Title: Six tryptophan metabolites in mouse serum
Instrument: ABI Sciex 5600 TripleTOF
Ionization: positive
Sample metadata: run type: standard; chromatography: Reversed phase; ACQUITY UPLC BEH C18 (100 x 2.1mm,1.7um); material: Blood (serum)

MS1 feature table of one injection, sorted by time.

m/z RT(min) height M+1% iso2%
284.295 15.17 3.0e3 28 -
731.606 15.21 4.1e3 - -
752.521 15.21 2.8e3 - -
754.539 15.21 1.9e3 - -
766.540 15.25 2.2e3 77 -
742.540 15.29 4.9e3 - -
856.576 15.29 3.0e3 - -
795.587 15.29 2.4e3 - -
890.535 15.29 1.5e3 - -
704.450 15.40 1.4e3 - -
730.539 15.44 1.1e4 61 -
730.594 15.44 2.7e3 - -
356.295 15.44 1.8e3 - -
876.602 15.44 1.6e3 - -
891.536 15.48 1.5e3 - -
874.573 15.56 2.3e3 - -
740.523 15.60 5.0e3 - -
774.546 15.60 2.4e3 - -
793.559 15.60 1.7e3 - -
506.360 15.60 1.7e3 43 -
729.591 15.64 5.5e3 - -
842.572 15.64 2.1e3 - -
799.555 15.64 1.9e3 - -
765.561 15.64 1.7e3 - -
852.598 15.68 2.6e3 - -
608.392 15.68 1.9e3 - -
875.573 15.68 1.5e3 - -
794.600 15.72 6.1e3 - -
848.564 15.72 3.7e3 57 -
743.544 15.72 2.3e3 - -
810.596 15.76 2.0e4 - -
423.768 15.76 2.9e3 44 -
776.586 15.76 2.0e3 58 -
892.590 15.76 1.7e3 - -
398.766 15.80 1.5e3 - -
429.319 15.84 3.3e3 - -
424.363 15.84 2.4e3 - -
468.390 15.84 2.1e3 - -
830.058 15.84 2.1e3 - -
823.602 15.84 2.0e3 - -
837.042 15.84 1.8e3 - -
815.058 15.84 1.5e3 - -
767.544 15.84 1.4e3 - -
385.294 15.88 1.9e3 - -
380.337 15.88 1.8e3 - -
721.555 15.88 1.4e3 - -
890.542 15.88 1.4e3 - -
825.555 15.92 3.2e3 - -
770.597 15.96 3.5e3 31 -
807.051 15.96 2.3e3 - -
819.067 15.96 2.1e3 - -
416.281 15.96 1.8e3 - -
816.546 15.96 1.7e3 - -
886.532 15.96 1.6e3 - -
930.570 15.96 1.5e3 - -
818.593 16.00 1.3e4 - -
823.544 16.00 3.4e3 57 -
741.526 16.00 2.9e3 - -
414.771 16.00 2.8e3 - -
802.561 16.00 2.0e3 - -
851.593 16.04 2.8e3 - -
775.563 16.04 2.2e3 - -
910.502 16.04 1.4e3 - -
826.048 16.08 3.3e3 48 -
874.581 16.08 3.3e3 - -
799.578 16.08 2.0e3 - -
853.612 16.08 1.7e3 - -
789.559 16.08 1.5e3 - -
744.590 16.12 7.2e3 64 -
835.533 16.12 4.2e3 70 -
793.557 16.12 3.6e3 - -
845.533 16.12 2.7e3 - -
870.553 16.12 2.4e3 - -
783.642 16.12 1.7e3 - -
743.576 16.12 1.6e3 - -
799.531 16.12 1.5e3 - -
812.554 16.12 1.4e3 - -
392.229 16.12 1.4e3 - -
422.762 16.16 8.5e3 - -
385.168 16.16 3.8e3 - -
776.565 16.16 2.3e3 - -
805.051 16.16 1.9e3 - -
583.344 16.16 1.7e3 - -
794.056 16.16 1.7e3 - -
744.480 16.16 1.6e3 - -
828.552 16.20 6.2e4 51 27
809.586 16.20 5.1e4 - -
774.579 16.20 5.1e3 62 -
823.557 16.20 4.2e3 76 -
788.568 16.20 2.2e3 - -
798.597 16.20 2.1e3 - -
817.597 16.20 1.9e3 - -
351.219 16.20 1.6e3 - -
846.574 16.20 1.5e3 - -
836.611 16.24 2.6e3 41 -
747.572 16.24 2.1e3 - -
886.507 16.24 2.1e3 - -
847.547 16.24 1.9e3 - -
804.593 16.24 1.8e3 - -
899.502 16.24 1.7e3 - -
424.761 16.24 1.7e3 - -
817.558 16.28 4.4e3 - -
766.538 16.28 3.1e3 - -
815.052 16.28 2.6e3 - -
813.559 16.28 2.5e3 - -
897.543 16.28 1.9e3 - -
771.566 16.28 1.8e3 - -
834.035 16.28 1.4e3 - -
822.564 16.32 4.7e3 - -
825.543 16.32 4.5e3 54 56
844.533 16.32 4.3e3 - -
794.608 16.32 3.9e3 - -
433.251 16.32 2.5e3 - -
802.050 16.32 2.2e3 - -
415.773 16.32 1.9e3 - -
778.538 16.32 1.9e3 - -
782.086 16.32 1.9e3 - -
730.578 16.32 1.6e3 - -
757.558 16.36 6.3e3 - -
795.607 16.36 4.4e3 - -
822.594 16.36 3.7e3 - -
776.577 16.36 3.4e3 - -
764.546 16.36 2.9e3 - -
908.497 16.36 2.8e3 - -
707.542 16.36 2.7e3 - -
898.572 16.36 2.3e3 - -
435.766 16.36 1.5e3 - -
907.568 16.36 1.4e3 - -
834.534 16.39 3.7e3 104 -
756.483 16.39 2.4e3 - -
812.536 16.39 2.4e3 - -
720.555 16.39 2.2e3 - -
837.547 16.39 2.1e3 - -
415.275 16.43 3.7e3 - -
823.575 16.43 2.3e3 - -
826.557 16.43 2.3e3 - -
764.563 16.43 1.9e3 - -
632.276 16.43 1.7e3 - -
591.395 16.43 1.6e3 - -
793.549 16.43 1.6e3 - -
419.754 16.43 1.4e3 - -
804.011 16.47 6.0e3 - -
432.749 16.47 4.1e3 - -
414.774 16.47 3.4e3 - -
807.694 16.47 3.4e3 - -
815.557 16.47 3.0e3 - -
812.608 16.47 2.9e3 - -
827.048 16.47 2.7e3 - -
836.036 16.47 2.6e3 - -
794.060 16.47 2.6e3 - -
846.547 16.47 2.0e3 - -
786.542 16.47 2.0e3 - -
852.593 16.47 1.7e3 - -
807.574 16.51 8.1e5 26 -
795.570 16.51 3.5e3 - -
896.543 16.51 3.4e3 - -
826.593 16.51 3.2e3 - -
801.547 16.51 2.7e3 - -
842.571 16.51 2.6e3 - -
796.507 16.51 1.9e3 - -
811.527 16.51 1.8e3 147 -
930.577 16.51 1.8e3 - -
768.590 16.55 1.1e4 - -
431.749 16.55 5.9e3 - -
804.002 16.55 5.4e3 - -
823.545 16.55 3.4e3 81 -
870.546 16.55 2.6e3 - -
798.594 16.55 2.6e3 - -
844.522 16.55 2.5e3 - -
788.589 16.55 2.4e3 - -
849.562 16.55 1.8e3 - -
387.161 16.55 1.7e3 - -
776.554 16.55 1.6e3 - -
806.571 16.63 8.5e5 - -
817.565 16.63 6.7e3 - -
423.264 16.63 5.1e3 31 -
850.582 16.63 4.3e3 - -
430.252 16.63 3.3e3 - -
794.560 16.63 2.8e3 - -
771.599 16.63 2.6e3 - -
848.573 16.63 2.0e3 - -
909.508 16.63 1.7e3 - -
636.383 16.63 1.6e3 - -
791.571 16.67 4.6e3 - -
756.152 16.67 3.6e3 - -
829.054 16.67 3.3e3 - -
848.548 16.67 3.2e3 - -
826.546 16.67 3.1e3 - -
806.028 16.67 2.6e3 - -
807.062 16.67 2.3e3 - -
890.538 16.67 2.2e3 - -
835.519 16.67 1.9e3 - -
319.163 16.67 1.9e3 - -
823.533 16.67 1.6e3 145 -
847.580 16.67 1.6e3 - -
124.086 16.67 1.6e3 - -
742.576 16.71 3.9e3 48 -
804.044 16.71 2.3e3 - -
928.480 16.71 2.3e3 - -
757.621 16.71 2.1e3 - -
